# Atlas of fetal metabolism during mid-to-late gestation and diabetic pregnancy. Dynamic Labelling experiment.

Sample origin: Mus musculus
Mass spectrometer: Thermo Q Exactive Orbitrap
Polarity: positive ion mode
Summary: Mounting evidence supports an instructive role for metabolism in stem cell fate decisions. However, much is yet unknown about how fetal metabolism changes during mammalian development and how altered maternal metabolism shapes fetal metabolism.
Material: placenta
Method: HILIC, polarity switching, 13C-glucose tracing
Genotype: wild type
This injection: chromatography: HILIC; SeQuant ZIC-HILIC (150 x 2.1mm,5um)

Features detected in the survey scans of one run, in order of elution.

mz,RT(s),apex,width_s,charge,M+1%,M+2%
234.1333,515,5.7e3,36,-,-,-
191.0661,518,1.3e5,16,-,-,-
325.0425,518,1.2e5,17,-,-,-
88.0762,518,9.8e4,43,-,-,-
561.1962,518,8.6e4,13,1,29,-
748.2968,518,6.8e4,16,1,26,-
97.0289,518,5.6e4,20,-,-,-
450.1268,518,4.0e4,20,-,-,-
190.1073,518,3.0e4,269,-,-,-
213.0154,518,2.4e4,13,-,-,-
260.0524,518,2.3e4,13,-,-,-
471.9997,518,2.2e4,13,-,-,-
113.1093,518,1.8e4,252,-,-,-
357.0549,518,1.5e4,13,-,-,-
115.9643,518,1.2e4,20,-,-,-
226.1070,518,9.6e3,146,-,-,-
125.0597,518,8.2e3,53,-,-,-
423.0780,521,1.7e5,13,-,-,-
216.0141,521,1.6e5,16,-,-,-
290.0198,521,1.2e5,13,-,-,-
450.0177,521,1.1e5,20,-,-,-
639.0713,521,9.3e4,13,-,-,-
819.1231,521,8.9e4,13,-,-,-
168.0654,521,8.7e4,16,-,-,-
262.1028,521,8.6e4,30,1,12,-
405.0086,521,8.2e4,16,-,-,-
639.1230,521,7.3e4,16,-,-,-
234.0247,521,6.5e4,16,-,-,-
136.0481,521,6.2e4,13,-,-,-
242.0785,521,4.5e4,13,-,-,-
293.0974,521,4.0e4,16,-,-,-
213.0399,521,3.6e4,13,-,-,-
145.0607,521,1.9e4,13,-,-,-
422.0349,521,1.8e4,13,-,-,-
442.1843,521,1.8e4,13,-,-,-
96.0448,521,1.4e4,16,-,-,-
115.0697,521,9.1e3,16,-,-,-
230.0951,521,8.9e3,49,-,-,-
139.1116,521,8.7e3,29,-,-,-
140.0705,521,8.0e3,39,-,-,-
183.1014,521,7.6e3,43,-,-,-
615.1534,525,1.8e5,16,1,24,-
212.0864,525,1.6e5,36,-,-,-
323.1807,525,1.5e5,13,-,-,-
235.0920,525,1.5e5,16,-,-,-
112.0508,525,1.4e5,33,-,-,-
144.0655,525,1.3e5,16,-,-,-
239.0312,525,6.4e4,13,-,-,-
652.0515,525,4.8e4,20,1,26,-
126.0550,525,4.4e4,16,-,-,-
123.0442,525,3.3e4,13,-,-,-
274.0915,525,3.2e4,13,-,-,-
329.2005,525,3.1e4,13,-,-,-
279.6857,525,3.0e4,20,2,31,-
426.9902,525,2.5e4,13,-,-,-
187.0794,525,2.5e4,13,-,-,-
124.0394,525,1.8e4,23,-,-,-
186.2216,525,1.7e4,99,-,-,-
339.3443,525,1.0e4,185,-,-,-
206.0664,525,9.6e3,20,-,-,-
253.1086,525,8.6e3,36,-,-,-
166.0861,525,8.3e3,280,-,-,-
211.1692,525,7.4e3,36,-,-,-
136.0756,525,6.3e3,23,-,-,-
315.1851,528,1.4e5,20,1,11,-
749.1064,528,7.7e4,13,-,-,-
280.2630,528,5.7e4,13,-,-,-
297.1746,528,5.3e4,20,-,-,-
273.1439,528,5.1e4,16,-,-,-
637.1351,528,5.0e4,13,-,-,-
353.0612,528,4.7e4,13,-,-,-
187.0711,528,4.4e4,13,-,-,-
315.0792,528,3.4e4,30,-,-,-
234.1441,528,3.1e4,16,-,-,-
106.0502,528,3.1e4,23,-,-,-
277.1387,528,2.4e4,13,-,-,-
438.2074,528,2.3e4,13,-,-,-
189.1234,528,2.3e4,20,-,-,-
272.0875,528,2.1e4,20,-,-,-
331.1468,528,1.7e4,16,-,-,-
256.2628,528,1.4e4,36,-,-,-
225.1231,528,1.2e4,36,-,-,-
163.0599,528,1.1e4,20,-,-,-
212.0629,528,9.8e3,30,-,-,-
143.1178,528,8.9e3,20,-,-,-
569.0544,531,4.2e4,13,-,-,-
268.1024,531,3.6e4,23,-,-,-
74.0970,531,3.2e4,20,-,-,-
405.1985,531,2.6e4,23,-,-,-
261.1206,531,1.5e4,26,-,-,-
85.0289,531,1.5e4,33,-,-,-
314.1803,531,1.1e4,23,-,-,-
708.2524,531,9.0e3,39,-,-,-
298.0963,531,6.3e3,23,-,-,-
295.1494,534,1.2e5,23,-,-,-
232.1401,534,8.2e4,13,-,-,-
204.1341,534,6.7e4,16,-,-,-
730.2360,534,4.8e4,23,1,36,-
520.2524,534,4.4e4,20,-,-,-
193.0944,534,4.2e4,23,-,-,-
301.1693,534,2.7e4,20,-,-,-
144.9928,534,1.4e4,23,-,-,-
271.1429,534,1.1e4,36,-,-,-
187.1075,534,1.1e4,49,-,-,-
120.9662,538,1.2e5,23,-,-,-
343.0114,538,1.0e5,20,-,-,-
137.0457,538,1.0e5,13,-,-,-
565.0824,538,9.2e4,13,-,-,-
446.0455,538,8.8e4,13,-,-,-
646.1939,538,8.8e4,20,1,26,-
466.0198,538,8.7e4,13,-,-,-
522.2019,538,8.6e4,29,1,21,-
325.1122,538,5.9e4,29,-,-,-
349.0536,538,5.8e4,13,-,-,-
587.0643,538,4.9e4,13,-,-,-
490.0724,538,4.2e4,13,-,-,-
589.0264,538,3.9e4,13,-,-,-
445.1638,538,3.7e4,13,-,-,-
728.0832,538,3.6e4,13,-,-,-
364.9934,538,3.5e4,20,-,-,-
423.1816,538,3.5e4,46,-,-,-
787.2128,538,3.2e4,13,-,-,-
488.0018,538,3.0e4,20,-,-,-
375.0952,538,3.0e4,20,-,-,-
469.1047,538,3.0e4,13,-,-,-
730.0454,538,2.9e4,13,-,-,-
205.0349,538,2.7e4,20,-,-,-
221.0766,538,2.6e4,20,-,-,-
668.1759,538,2.6e4,16,-,-,-
179.9820,538,2.6e4,20,-,-,-
487.1649,538,2.6e4,26,-,-,-
738.2433,538,2.5e4,16,-,-,-
468.0275,538,2.3e4,13,-,-,-
161.9925,538,1.6e4,16,-,-,-
629.0203,538,1.5e4,13,-,-,-
369.0076,538,1.3e4,20,-,-,-
431.0906,538,1.2e4,13,-,-,-
196.0804,538,8.5e3,43,-,-,-
117.0701,538,7.1e3,13,-,-,-
263.0821,538,6.8e3,16,-,-,-
290.1342,538,6.2e3,16,-,-,-
147.1126,541,1.3e5,13,1,4,-
220.0033,541,7.7e4,23,-,-,-
219.1337,541,6.7e4,10,-,-,-
327.0085,541,5.3e4,23,-,-,-
233.1491,541,4.9e4,13,-,-,-
247.1395,541,4.9e4,13,-,-,-
262.1502,541,2.5e4,10,-,-,-
543.1312,541,2.4e4,26,-,-,-
241.9853,541,2.4e4,23,-,-,-
217.0813,541,2.4e4,16,-,-,-
319.1605,541,2.2e4,16,-,-,-
213.1231,541,1.4e4,49,-,-,-
161.1283,541,9.1e3,20,-,-,-
193.1583,541,5.5e3,20,-,-,-
185.9901,544,9.1e4,29,-,-,-
335.0729,544,8.4e4,13,-,-,-
357.0546,544,2.4e4,13,-,-,-
559.1566,544,2.4e4,29,-,-,-
112.1161,544,1.8e4,52,-,-,-
124.9375,544,1.7e4,43,-,-,-
253.0080,544,1.5e4,23,-,-,-
201.9642,544,1.1e4,29,-,-,-
351.1864,547,8.1e4,13,-,-,-
260.1962,547,3.6e4,16,-,-,-
304.0786,547,2.3e4,20,-,-,-
145.0494,547,2.0e4,59,-,-,-
283.9666,547,2.0e4,20,-,-,-
105.0742,547,1.1e4,222,-,-,-
347.9475,547,7.5e3,16,-,-,-
104.1038,551,1.8e5,17,-,-,-
338.0756,551,1.4e5,13,-,-,-
104.1119,551,1.1e5,16,-,-,-
104.1019,551,6.1e4,13,-,-,-
152.0704,551,5.0e4,13,-,-,-
293.0972,551,4.3e4,42,-,-,-
104.0953,551,4.3e4,16,-,-,-
110.0602,551,4.0e4,19,-,-,-
104.1180,551,3.9e4,13,-,-,-
104.1140,551,3.4e4,16,-,-,-
176.9613,551,3.3e4,33,-,-,-
321.9511,551,2.6e4,23,-,-,-
299.9693,551,2.2e4,19,-,-,-
112.1080,551,2.1e4,26,-,-,-
148.0966,551,2.1e4,23,-,-,-
402.0549,551,2.1e4,16,-,-,-
198.0759,551,1.7e4,10,-,-,-
256.9272,551,1.5e4,13,-,-,-
289.0381,551,1.4e4,13,-,-,-
99.0444,551,1.3e4,23,-,-,-
423.8991,551,1.1e4,20,-,-,-
198.9433,551,1.1e4,40,-,-,-
286.0283,551,1.1e4,17,-,-,-
325.9654,551,6.2e3,16,-,-,-
202.9574,551,4.9e3,20,-,-,-
283.0183,554,1.3e5,20,1,10,-
109.0286,554,1.1e5,17,-,-,-
175.0823,554,8.1e4,17,-,-,-
450.1265,554,5.0e4,13,-,-,-
612.1792,554,3.9e4,13,-,-,-
